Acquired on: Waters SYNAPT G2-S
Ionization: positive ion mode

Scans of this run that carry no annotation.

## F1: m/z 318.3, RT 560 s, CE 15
(85.0, 100) (86.0, 28) (87.0, 8) (144.1, 15) (145.1, 12) (156.1, 4) (257.2, 4) (258.2, 17) (259.2, 4) (318.3, 32)

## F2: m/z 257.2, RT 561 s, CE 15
(64.5, 7) (82.5, 8) (85.0, 100) (86.0, 7) (141.9, 5) (145.9, 10) (155.1, 6) (170.5, 7) (201.1, 7) (245.0, 9)

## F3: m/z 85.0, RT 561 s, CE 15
(56.7, 100)

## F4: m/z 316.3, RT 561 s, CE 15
(84.1, 3) (85.0, 69) (86.0, 3) (95.1, 2) (144.1, 13) (155.1, 3) (257.2, 16) (258.2, 2) (316.2, 100) (316.3, 3)

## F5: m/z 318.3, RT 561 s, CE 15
(85.0, 100) (85.1, 4) (86.0, 44) (87.0, 5) (144.1, 16) (145.1, 12) (257.2, 7) (258.2, 25) (259.2, 4) (318.3, 50)

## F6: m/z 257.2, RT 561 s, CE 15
(61.5, 12) (85.0, 100) (86.0, 20) (152.9, 15) (155.1, 30) (158.9, 8) (186.1, 10) (199.1, 20) (219.1, 12) (243.2, 12)

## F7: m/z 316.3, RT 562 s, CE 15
(84.1, 3) (85.0, 66) (86.0, 3) (95.1, 2) (144.1, 12) (155.1, 3) (257.2, 16) (258.2, 2) (316.2, 100) (316.3, 2)

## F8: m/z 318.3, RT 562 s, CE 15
(85.0, 100) (86.0, 25) (87.0, 5) (144.1, 20) (145.1, 12) (156.1, 2) (257.2, 3) (258.2, 18) (259.2, 4) (318.3, 42)

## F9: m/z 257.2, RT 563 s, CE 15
(71.1, 26) (75.0, 26) (85.0, 29) (85.0, 100) (85.2, 29) (138.8, 23) (189.0, 31) (196.1, 25) (211.1, 32) (221.4, 50)

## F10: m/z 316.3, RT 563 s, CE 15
(84.1, 2) (85.0, 59) (86.0, 3) (95.1, 1) (144.1, 11) (155.1, 2) (257.2, 13) (258.2, 2) (316.2, 100) (316.3, 2)

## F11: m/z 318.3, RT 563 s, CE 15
(81.1, 6) (85.0, 100) (86.0, 34) (87.0, 6) (144.1, 8) (145.1, 8) (257.2, 14) (258.2, 20) (258.2, 10) (318.3, 60)

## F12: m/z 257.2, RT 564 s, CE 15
(69.0, 30) (85.0, 100) (86.0, 53) (113.9, 31) (117.6, 20) (129.1, 29) (133.0, 25) (144.1, 50) (156.1, 25) (257.2, 38)

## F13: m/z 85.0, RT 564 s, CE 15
(51.6, 100)

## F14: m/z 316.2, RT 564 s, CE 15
(71.1, 2) (84.1, 2) (85.0, 75) (86.0, 4) (95.1, 2) (144.1, 14) (155.1, 3) (257.2, 13) (258.2, 4) (316.2, 100)

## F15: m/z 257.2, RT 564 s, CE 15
(85.0, 60) (85.1, 44) (98.1, 94) (138.2, 48) (144.1, 100) (165.3, 40) (172.0, 40) (197.1, 64) (224.1, 55) (243.0, 93)

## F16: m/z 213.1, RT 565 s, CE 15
(69.9, 58) (131.1, 56) (141.1, 47) (143.1, 70) (147.1, 54) (149.2, 46) (155.0, 48) (195.1, 100) (196.2, 54) (213.1, 71)

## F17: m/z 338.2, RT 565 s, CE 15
(141.9, 85) (193.5, 27) (196.7, 37) (198.2, 37) (232.9, 30) (238.1, 37) (242.2, 100) (242.2, 26) (259.2, 82) (282.3, 36)

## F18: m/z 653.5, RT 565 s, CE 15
(136.4, 4) (250.4, 5) (279.2, 100) (338.2, 11) (338.2, 22) (391.8, 11) (546.2, 4) (575.7, 8) (594.4, 4) (622.2, 25)

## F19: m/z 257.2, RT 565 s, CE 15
(85.0, 43) (103.0, 90) (114.9, 38) (144.1, 100) (175.0, 36) (196.4, 29) (199.1, 26) (218.0, 28) (228.7, 48) (257.1, 89)

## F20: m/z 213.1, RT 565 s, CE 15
(66.0, 32) (89.9, 42) (91.0, 21) (100.9, 38) (101.9, 19) (107.1, 43) (116.4, 83) (117.1, 46) (122.9, 100) (135.0, 44)

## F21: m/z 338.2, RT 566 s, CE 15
(118.3, 39) (129.0, 39) (166.9, 56) (189.4, 100) (191.1, 48) (206.9, 49) (246.2, 56) (246.8, 49) (280.1, 41) (301.1, 94)

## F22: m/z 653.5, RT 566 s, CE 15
(112.9, 18) (141.9, 48) (279.2, 90) (294.1, 18) (338.2, 100) (340.2, 14) (407.8, 11) (443.7, 11) (585.3, 14) (615.3, 12)

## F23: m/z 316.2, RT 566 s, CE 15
(71.1, 2) (82.1, 2) (84.1, 2) (85.0, 73) (95.1, 3) (144.1, 17) (155.1, 4) (257.2, 11) (302.9, 4) (316.2, 100)

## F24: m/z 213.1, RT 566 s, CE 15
(74.2, 38) (77.0, 27) (128.1, 21) (136.2, 40) (152.3, 28) (156.1, 40) (158.1, 54) (201.5, 32) (213.1, 100) (213.3, 20)

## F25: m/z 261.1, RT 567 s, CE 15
(120.1, 43) (140.8, 46) (148.9, 57) (150.9, 31) (151.9, 96) (183.0, 46) (186.5, 100) (217.1, 31) (228.1, 47) (261.1, 100)

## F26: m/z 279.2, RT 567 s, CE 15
(95.0, 16) (129.1, 14) (134.1, 16) (139.1, 13) (171.0, 10) (179.2, 9) (201.0, 100) (202.0, 25) (213.2, 13) (279.1, 20)

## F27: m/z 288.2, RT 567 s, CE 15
(85.0, 37) (116.9, 24) (141.1, 100) (162.1, 52) (163.5, 49) (184.8, 42) (191.8, 54) (230.1, 48) (263.1, 28) (288.2, 56)

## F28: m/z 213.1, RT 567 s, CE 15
(83.4, 24) (129.1, 76) (133.0, 38) (142.6, 30) (143.6, 100) (148.0, 27) (152.1, 50) (155.1, 32) (158.4, 26) (188.1, 26)

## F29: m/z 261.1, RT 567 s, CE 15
(136.5, 100) (150.6, 11) (172.1, 10) (213.3, 28) (223.1, 20) (227.8, 18) (229.1, 13) (261.0, 10) (261.1, 81)

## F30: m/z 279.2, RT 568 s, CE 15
(84.0, 9) (88.0, 6) (115.0, 6) (152.1, 7) (178.3, 9) (201.0, 100) (202.0, 5) (213.9, 5) (264.1, 9) (279.1, 66)

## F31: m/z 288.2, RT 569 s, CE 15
(85.0, 100) (126.9, 88) (140.9, 47) (144.1, 51) (160.1, 35) (178.1, 34) (203.4, 35) (210.6, 40) (220.4, 63) (288.2, 61)

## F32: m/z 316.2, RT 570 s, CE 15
(55.7, 4) (71.1, 4) (85.0, 85) (104.3, 4) (144.1, 11) (257.2, 14) (258.2, 5) (275.9, 5) (280.0, 4) (316.2, 100)

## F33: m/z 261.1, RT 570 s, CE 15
(83.4, 47) (135.9, 37) (177.1, 47) (178.9, 67) (181.1, 37) (182.9, 76) (204.2, 69) (213.7, 53) (256.0, 100) (261.1, 91)

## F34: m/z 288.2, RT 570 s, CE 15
(68.4, 51) (85.0, 100) (189.1, 41) (197.8, 58) (214.2, 59) (216.9, 36) (226.2, 41) (227.2, 87) (259.1, 46) (288.2, 82)

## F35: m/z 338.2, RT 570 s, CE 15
(105.0, 18) (107.1, 13) (119.0, 15) (132.0, 21) (151.0, 22) (192.5, 100) (305.0, 17) (322.7, 21) (338.2, 18) (338.2, 19)

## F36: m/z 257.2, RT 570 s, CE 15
(108.1, 86) (144.1, 51) (151.1, 84) (159.1, 38) (197.9, 62) (200.9, 38) (211.7, 62) (215.0, 45) (237.1, 40) (245.7, 100)

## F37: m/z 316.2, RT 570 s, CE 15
(81.1, 2) (84.1, 2) (85.0, 45) (85.2, 2) (144.1, 13) (145.1, 2) (156.1, 3) (173.1, 2) (257.2, 8) (316.2, 100)

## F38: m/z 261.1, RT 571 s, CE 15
(124.3, 19) (146.1, 22) (150.9, 33) (151.9, 34) (181.0, 34) (235.1, 22) (261.1, 100) (261.2, 30) (261.2, 19) (261.5, 31)

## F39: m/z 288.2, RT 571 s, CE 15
(85.0, 65) (116.1, 74) (144.1, 33) (171.1, 71) (202.1, 33) (214.8, 26) (233.6, 59) (260.6, 100) (267.1, 91) (288.2, 77)

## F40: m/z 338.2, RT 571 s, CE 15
(121.1, 59) (150.0, 64) (151.1, 100) (167.8, 68) (207.9, 35) (217.2, 89) (233.9, 64) (255.0, 46) (256.8, 45) (293.0, 41)

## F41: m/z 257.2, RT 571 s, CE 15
(85.0, 56) (106.5, 54) (119.1, 66) (128.1, 50) (148.9, 46) (159.1, 100) (168.0, 48) (215.1, 62) (215.1, 94) (229.1, 54)

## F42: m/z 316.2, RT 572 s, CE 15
(77.1, 7) (85.0, 75) (86.0, 5) (86.0, 4) (108.3, 6) (144.1, 25) (145.8, 5) (208.3, 4) (257.2, 16) (316.2, 100)

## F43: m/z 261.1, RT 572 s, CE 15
(74.8, 9) (106.2, 16) (136.7, 21) (140.6, 28) (143.0, 14) (162.9, 23) (173.9, 10) (224.6, 21) (261.1, 100) (261.2, 17)

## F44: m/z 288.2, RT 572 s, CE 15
(72.5, 32) (86.0, 39) (129.9, 34) (144.1, 62) (187.9, 90) (238.5, 51) (256.1, 82) (258.8, 100) (273.1, 31) (274.2, 46)

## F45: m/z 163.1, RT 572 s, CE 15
(77.0, 31) (99.0, 17) (105.0, 100) (105.3, 34) (117.1, 14) (133.2, 41)

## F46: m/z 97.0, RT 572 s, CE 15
(52.0, 95) (63.1, 100)

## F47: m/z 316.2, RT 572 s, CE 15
(81.1, 3) (84.1, 4) (85.0, 71) (85.1, 4) (86.0, 4) (95.1, 7) (144.1, 3) (144.1, 8) (257.2, 11) (316.2, 100)

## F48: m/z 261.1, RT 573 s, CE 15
(147.1, 11) (147.1, 29) (169.1, 16) (184.4, 100) (185.5, 35) (190.1, 35) (190.9, 13) (261.1, 75) (261.1, 13) (261.1, 14)

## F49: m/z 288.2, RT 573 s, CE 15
(85.0, 53) (109.1, 30) (119.0, 67) (144.1, 65) (171.9, 29) (186.0, 35) (207.9, 100) (248.0, 25) (277.8, 31) (288.2, 80)

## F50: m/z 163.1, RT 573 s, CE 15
(78.0, 22) (81.9, 15) (85.0, 15) (97.9, 10) (103.8, 8) (105.0, 100) (106.1, 10) (121.0, 12)

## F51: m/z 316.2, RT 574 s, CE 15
(79.0, 7) (85.0, 80) (95.1, 4) (108.4, 4) (144.1, 12) (155.0, 7) (226.0, 4) (257.2, 12) (258.2, 6) (316.2, 100)

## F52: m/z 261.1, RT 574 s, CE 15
(70.6, 56) (76.5, 47) (95.1, 21) (107.6, 38) (139.1, 20) (178.0, 24) (179.7, 22) (202.7, 23) (215.9, 23) (261.1, 100)

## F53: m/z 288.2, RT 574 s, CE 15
(116.0, 30) (124.9, 19) (128.9, 33) (151.1, 45) (156.9, 23) (182.4, 38) (229.1, 89) (229.2, 43) (249.0, 66) (288.2, 100)

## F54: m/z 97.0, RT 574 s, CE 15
(52.8, 11) (58.3, 100)

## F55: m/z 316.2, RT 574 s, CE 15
(60.1, 3) (71.1, 3) (85.0, 85) (95.1, 6) (113.0, 3) (144.1, 17) (156.2, 5) (257.2, 15) (275.6, 3) (316.2, 100)

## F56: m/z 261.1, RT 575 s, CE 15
(85.0, 50) (120.9, 43) (126.3, 32) (151.9, 100) (173.5, 31) (181.1, 41) (189.9, 49) (207.0, 44) (221.4, 41) (245.1, 32)

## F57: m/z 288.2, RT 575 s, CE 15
(85.0, 14) (85.0, 100) (135.0, 20) (139.0, 9) (144.0, 12) (171.3, 12) (176.0, 42) (217.2, 10) (269.1, 11) (288.2, 46)

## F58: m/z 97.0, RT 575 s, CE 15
(69.2, 100)

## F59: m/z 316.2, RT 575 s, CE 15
(84.1, 7) (85.0, 72) (85.3, 4) (100.4, 4) (108.4, 3) (144.1, 13) (145.6, 4) (216.1, 4) (257.2, 10) (316.2, 100)

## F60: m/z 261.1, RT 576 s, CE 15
(118.9, 43) (134.1, 44) (165.3, 65) (169.4, 71) (190.2, 64) (199.1, 45) (222.1, 73) (244.9, 36) (252.4, 100) (261.2, 40)

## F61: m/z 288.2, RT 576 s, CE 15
(114.6, 55) (141.9, 52) (144.9, 63) (155.9, 100) (160.9, 52) (172.5, 61) (197.0, 46) (229.1, 87) (235.5, 77) (288.2, 82)

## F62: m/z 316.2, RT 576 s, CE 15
(81.1, 3) (85.0, 65) (102.6, 4) (144.1, 4) (144.1, 5) (145.1, 3) (155.1, 3) (156.1, 2) (257.2, 10) (316.2, 100)

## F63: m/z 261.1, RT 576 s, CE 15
(96.9, 49) (98.0, 46) (119.1, 86) (132.9, 69) (172.1, 100) (173.9, 64) (176.1, 47) (189.0, 90) (190.0, 34) (205.1, 47)

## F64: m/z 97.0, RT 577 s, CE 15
(62.9, 100)

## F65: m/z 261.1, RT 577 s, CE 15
(101.1, 39) (152.5, 59) (162.0, 49) (170.0, 36) (181.0, 58) (187.1, 34) (200.1, 43) (207.0, 100) (220.9, 47) (237.8, 96)

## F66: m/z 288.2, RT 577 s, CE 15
(57.1, 40) (85.0, 95) (107.1, 43) (117.0, 49) (151.1, 56) (180.1, 43) (185.9, 46) (199.0, 54) (244.3, 44) (288.2, 100)

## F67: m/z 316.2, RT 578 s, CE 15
(67.0, 2) (81.1, 3) (85.0, 73) (95.1, 2) (144.1, 19) (155.1, 6) (257.2, 19) (258.2, 7) (296.0, 11) (316.2, 100)

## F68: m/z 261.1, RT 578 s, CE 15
(90.8, 36) (93.1, 100) (97.0, 50) (148.0, 42) (151.9, 36) (175.9, 23) (186.9, 22) (191.1, 23) (259.5, 30) (261.1, 60)

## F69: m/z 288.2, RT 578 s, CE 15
(85.0, 78) (122.1, 67) (122.8, 44) (131.1, 57) (145.0, 59) (157.1, 73) (165.0, 100) (209.0, 67) (230.8, 54) (234.2, 50)

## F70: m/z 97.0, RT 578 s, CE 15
(57.8, 100)

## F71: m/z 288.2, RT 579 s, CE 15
(65.0, 46) (85.0, 83) (135.1, 45) (144.1, 100) (163.5, 43) (195.9, 63) (214.8, 34) (216.2, 45) (246.0, 82) (270.6, 66)

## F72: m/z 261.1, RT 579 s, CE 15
(75.3, 56) (95.0, 54) (129.1, 68) (153.1, 44) (179.0, 63) (187.1, 95) (200.1, 100) (245.4, 68) (250.2, 51) (261.1, 81)

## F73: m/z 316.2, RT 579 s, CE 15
(84.1, 5) (85.0, 76) (95.1, 7) (144.1, 24) (155.1, 3) (171.1, 5) (198.1, 3) (214.0, 3) (257.2, 20) (316.2, 100)

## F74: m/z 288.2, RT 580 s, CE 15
(85.0, 45) (129.0, 39) (130.0, 58) (180.0, 100) (202.1, 46) (227.1, 97) (229.2, 49) (271.1, 50) (277.6, 42) (288.2, 82)

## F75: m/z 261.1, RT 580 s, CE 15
(73.0, 38) (139.0, 100) (156.9, 44) (179.0, 98) (199.1, 38) (210.3, 46) (216.6, 43) (216.6, 50) (235.4, 40) (249.2, 40)

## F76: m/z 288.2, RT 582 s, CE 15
(85.0, 100) (122.0, 35) (184.1, 29) (201.9, 26) (207.3, 28) (215.1, 34) (245.0, 40) (249.0, 31) (268.4, 73) (288.2, 26)

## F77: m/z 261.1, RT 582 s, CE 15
(106.1, 39) (116.1, 54) (129.1, 100) (151.9, 36) (163.1, 45) (168.9, 38) (192.1, 47) (217.1, 25) (221.1, 25) (246.1, 23)

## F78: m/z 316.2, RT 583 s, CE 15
(85.0, 87) (144.1, 4) (155.1, 7) (173.2, 5) (179.0, 3) (214.9, 3) (257.2, 4) (261.1, 5) (286.9, 4) (316.2, 100)

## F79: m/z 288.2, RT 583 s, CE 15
(85.0, 84) (133.0, 100) (134.1, 78) (144.1, 99) (168.0, 60) (170.1, 66) (173.1, 78) (197.1, 63) (254.2, 85) (288.2, 68)

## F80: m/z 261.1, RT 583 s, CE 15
(93.0, 100) (113.0, 55) (149.9, 35) (151.9, 52) (152.9, 45) (154.9, 97) (161.1, 62) (174.1, 62) (212.1, 51) (232.1, 45)

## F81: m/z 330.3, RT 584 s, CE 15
(85.0, 68) (187.0, 24) (207.2, 34) (250.0, 23) (257.6, 22) (277.0, 29) (292.6, 31) (302.0, 44) (330.3, 55) (330.3, 100)

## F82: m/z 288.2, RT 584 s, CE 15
(85.0, 57) (109.1, 21) (122.5, 28) (171.1, 49) (173.9, 52) (209.9, 33) (222.5, 24) (229.1, 35) (239.7, 98) (255.0, 100)

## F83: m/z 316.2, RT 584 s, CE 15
(84.1, 4) (85.0, 87) (95.1, 8) (137.1, 9) (144.1, 18) (173.1, 9) (257.2, 25) (270.8, 6) (278.8, 5) (316.2, 100)

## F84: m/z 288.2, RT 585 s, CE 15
(85.0, 80) (108.8, 75) (135.0, 54) (152.1, 54) (183.9, 56) (208.2, 100) (229.2, 95) (241.1, 59) (261.2, 51) (288.2, 63)

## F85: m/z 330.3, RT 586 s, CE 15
(71.7, 33) (81.2, 56) (82.1, 39) (91.0, 61) (157.1, 58) (158.9, 57) (219.7, 40) (222.4, 36) (270.2, 45) (330.3, 100)

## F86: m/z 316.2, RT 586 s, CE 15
(60.1, 5) (85.0, 77) (86.0, 7) (96.1, 10) (144.1, 27) (167.1, 7) (201.1, 7) (235.1, 9) (257.2, 5) (316.2, 100)

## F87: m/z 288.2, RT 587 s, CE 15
(85.0, 100) (106.1, 32) (144.0, 23) (207.1, 32) (247.0, 20) (247.0, 25) (249.0, 35) (251.0, 17) (251.1, 61) (288.2, 58)

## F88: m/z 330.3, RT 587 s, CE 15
(85.0, 56) (131.1, 68) (160.9, 58) (176.0, 82) (186.9, 84) (232.8, 100) (273.2, 66) (274.8, 56) (283.7, 95) (291.9, 76)

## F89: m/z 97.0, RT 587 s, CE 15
(76.7, 100)

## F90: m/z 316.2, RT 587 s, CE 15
(67.8, 10) (85.0, 75) (95.1, 13) (132.1, 13) (144.1, 15) (158.6, 10) (192.2, 11) (257.2, 18) (258.2, 10) (316.2, 100)

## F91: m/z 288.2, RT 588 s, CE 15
(85.0, 100) (106.1, 40) (172.9, 35) (194.1, 61) (201.6, 55) (202.1, 45) (215.2, 50) (226.2, 52) (288.2, 55) (288.3, 36)

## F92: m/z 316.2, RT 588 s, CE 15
(84.1, 10) (85.0, 13) (85.0, 77) (95.1, 9) (96.1, 7) (144.1, 11) (217.9, 8) (257.2, 10) (257.2, 7) (316.2, 100)

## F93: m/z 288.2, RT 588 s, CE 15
(95.0, 19) (122.1, 42) (133.0, 23) (167.0, 18) (190.9, 65) (201.0, 23) (221.3, 100) (231.1, 57) (240.9, 31) (288.3, 41)

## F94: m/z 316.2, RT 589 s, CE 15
(85.0, 98) (86.1, 9) (144.1, 10) (188.6, 10) (193.1, 10) (257.2, 10) (265.3, 13) (281.4, 9) (302.2, 10) (316.2, 100)

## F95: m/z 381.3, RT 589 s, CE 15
(83.4, 30) (94.6, 99) (96.1, 23) (114.0, 25) (171.9, 37) (177.9, 25) (288.2, 37) (357.9, 60) (381.2, 25) (381.3, 100)

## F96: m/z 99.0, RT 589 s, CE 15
(75.9, 100)

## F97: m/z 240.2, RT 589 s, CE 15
(138.2, 20) (141.1, 10) (158.1, 12) (173.1, 28) (183.1, 17) (197.7, 100) (199.0, 13) (213.1, 13) (240.2, 81) (240.5, 39)

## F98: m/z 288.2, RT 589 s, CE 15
(69.4, 56) (85.0, 100) (112.1, 54) (113.9, 28) (130.0, 34) (144.3, 40) (169.1, 68) (211.0, 40) (229.1, 32) (288.2, 33)

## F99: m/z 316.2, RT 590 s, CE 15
(81.1, 9) (85.0, 50) (85.0, 12) (86.0, 10) (96.1, 13) (144.1, 16) (198.8, 9) (257.2, 15) (258.2, 12) (316.2, 100)

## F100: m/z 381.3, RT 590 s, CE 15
(110.1, 8) (163.9, 11) (190.8, 8) (207.7, 13) (223.1, 9) (240.2, 30) (248.1, 24) (281.1, 9) (305.1, 8) (381.3, 100)
